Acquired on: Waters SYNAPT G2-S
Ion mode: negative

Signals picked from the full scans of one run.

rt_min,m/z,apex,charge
5.49,174.955,4.2e3,-
5.49,405.169,4.0e3,-
5.49,199.096,3.7e3,-
5.49,221.078,3.3e3,1
5.49,469.162,3.0e3,1
5.57,439.063,5.7e3,-
5.63,439.153,3.3e4,-
5.63,377.176,9.9e3,-
5.63,461.135,9.9e3,-
5.63,597.079,3.3e3,-
5.63,245.137,2.0e3,-
5.71,339.104,3.4e4,-
5.71,407.089,8.1e3,-
5.71,243.121,4.1e3,-
5.71,449.195,2.1e3,-
5.76,213.021,3.0e3,-
5.76,365.191,1.9e3,-
5.82,347.166,9.0e4,-
5.82,383.164,1.3e4,1
5.82,415.152,1.1e4,-
5.82,437.047,8.2e3,-
5.82,423.068,7.7e3,-
5.82,481.236,5.8e3,1
5.82,385.181,5.4e3,1
5.82,409.107,2.1e3,-
5.90,283.115,3.4e4,-
5.90,527.203,2.5e3,-
5.96,199.096,7.1e3,-
5.96,357.095,6.0e3,-
5.96,489.190,3.1e3,-
5.96,449.195,1.7e3,-
6.04,541.255,2.8e5,1
6.04,448.154,1.8e4,1
6.04,531.271,1.4e4,1
6.04,439.153,7.8e3,-
6.04,281.101,5.2e3,-
6.04,445.200,3.7e3,1
6.04,413.138,3.3e3,-
6.04,259.008,2.5e3,2
6.10,453.169,7.7e5,1
6.10,383.148,3.6e5,1
6.10,476.153,2.2e4,-
6.10,451.063,1.5e4,-
6.10,345.151,1.3e4,1
6.10,549.151,9.4e3,1
6.10,387.196,8.3e3,-
6.10,201.112,6.9e3,-
6.10,401.139,6.7e3,-
6.10,317.120,5.3e3,-
6.10,513.225,3.7e3,-
6.10,475.210,3.2e3,-
6.10,385.106,2.2e3,-
6.10,528.243,1.8e3,-
6.18,354.096,8.0e4,-
6.18,477.226,9.9e3,-
6.18,537.224,9.1e3,-
6.18,437.047,7.3e3,-
6.18,377.176,4.9e3,-
6.18,363.160,3.8e3,-
6.18,403.154,2.4e3,-
6.18,267.121,2.4e3,-
6.24,357.096,2.4e5,-
6.24,539.240,2.2e5,1
6.24,463.172,3.5e4,-
6.24,431.185,1.0e4,1
6.24,431.221,4.3e3,1
6.24,271.118,4.1e3,-
6.24,577.214,4.0e3,-
6.24,361.145,3.1e3,-
6.24,246.072,2.9e3,2
6.24,447.215,2.6e3,-
6.24,211.096,1.9e3,-
6.30,517.126,3.5e5,-
6.30,525.260,1.0e4,-
6.30,429.205,7.6e3,-
6.30,425.174,5.0e3,1
6.30,405.171,3.9e3,-
6.30,266.015,3.5e3,2
6.30,459.142,2.5e3,-
6.38,453.169,3.0e5,1
6.38,433.201,7.4e4,1
6.38,272.126,5.0e4,1
6.38,213.112,3.5e4,-
6.38,479.221,2.6e4,1
6.38,521.154,1.6e4,-
6.38,475.150,9.8e3,-
6.38,503.240,5.6e3,1
6.38,347.167,4.6e3,-
6.38,239.090,3.9e3,-
6.38,273.168,3.7e3,-
6.38,455.146,3.2e3,-
6.38,547.205,2.7e3,-
6.44,175.024,2.9e4,1
6.44,341.120,2.3e4,1
6.44,469.163,2.2e4,1
6.44,511.245,2.0e4,1
6.44,464.293,1.4e4,-
6.44,293.136,8.4e3,-
6.44,193.034,8.0e3,-
6.44,409.105,7.3e3,-
6.44,165.091,7.2e3,-
6.44,299.183,5.6e3,-
6.44,477.225,5.5e3,-
6.44,481.199,5.1e3,-
6.44,467.057,4.5e3,-
6.44,303.141,3.8e3,-
6.44,499.208,3.3e3,-
6.44,169.123,2.7e3,-
6.44,523.244,2.7e3,-
6.44,257.137,2.6e3,-
6.44,359.166,2.6e3,-
6.44,462.278,2.3e3,-
6.44,579.231,2.3e3,-
6.44,377.212,1.9e3,-
6.52,343.135,1.3e5,1
6.52,385.163,4.3e4,1
6.52,407.274,2.9e4,-
6.52,471.215,2.4e4,-
6.52,113.024,2.2e4,1
6.52,411.121,1.7e4,-
6.52,515.276,7.7e3,-
6.52,474.169,4.4e3,-
6.52,399.123,2.2e3,-
6.52,427.154,2.1e3,-
6.52,162.022,2.0e3,-
6.52,430.209,2.0e3,-
6.52,297.167,1.8e3,-
6.52,133.014,1.7e3,-
6.58,442.183,1.0e6,1
6.58,369.169,2.8e5,-
6.58,327.141,4.4e4,-
6.58,527.204,3.0e4,-
6.58,389.175,1.5e4,1
6.58,411.196,1.4e4,1
6.58,525.260,1.2e4,1
6.58,640.320,6.4e3,-
6.58,629.341,5.4e3,-
6.58,167.107,5.3e3,-
6.58,457.199,5.1e3,1
6.58,281.174,4.9e3,-
6.58,549.185,3.6e3,-
6.58,331.135,3.1e3,-
6.58,373.180,2.4e3,-
6.58,403.190,2.3e3,1
6.58,411.159,2.0e3,-
6.66,367.206,6.9e4,-
6.66,481.235,3.7e4,1
6.66,341.098,3.3e4,1
6.66,547.134,2.8e4,-
6.66,415.190,2.2e4,1
6.66,429.169,1.7e4,1
6.66,401.175,1.4e4,-
6.66,467.183,1.3e4,-
6.66,505.256,1.2e4,1
6.66,549.221,4.1e3,1
6.66,343.208,3.8e3,-
6.66,545.118,3.8e3,-
6.66,300.123,2.8e3,-
6.66,685.365,1.8e3,1
6.72,305.156,2.9e5,-
6.72,329.156,6.9e4,1
6.72,463.224,2.9e4,-
6.72,527.239,1.1e4,-
6.72,487.245,7.7e3,1
6.72,441.168,6.4e3,-
6.72,671.386,6.2e3,1
6.72,459.215,5.7e3,1
6.72,397.141,5.1e3,-
6.72,391.191,4.8e3,-
6.72,373.253,3.1e3,-
6.72,437.172,2.7e3,1
6.72,507.211,2.2e3,-
6.72,411.231,2.1e3,-
6.72,409.179,1.9e3,-
6.78,515.275,2.7e4,1
6.78,427.190,1.6e4,1
6.78,269.136,1.6e4,-
6.78,583.299,1.2e4,-
6.78,279.123,8.5e3,-
6.78,413.175,6.4e3,1
6.78,225.111,4.9e3,-
6.78,351.212,3.7e3,-
6.78,476.278,3.6e3,-
6.78,271.152,3.2e3,-
6.78,535.301,2.8e3,-
6.78,405.205,2.2e3,-
6.78,483.250,1.7e3,-
6.86,407.274,3.1e4,-
6.86,224.060,1.1e4,-
6.86,349.197,8.5e3,1
6.86,298.141,6.8e3,-
6.86,227.126,6.4e3,-
6.86,581.285,6.2e3,-
6.86,565.290,5.1e3,-
6.86,611.331,3.2e3,-
6.86,419.186,3.1e3,-
6.86,453.278,2.6e3,-
6.86,467.208,2.6e3,-
6.86,533.286,2.4e3,-
6.86,252.570,2.1e3,-
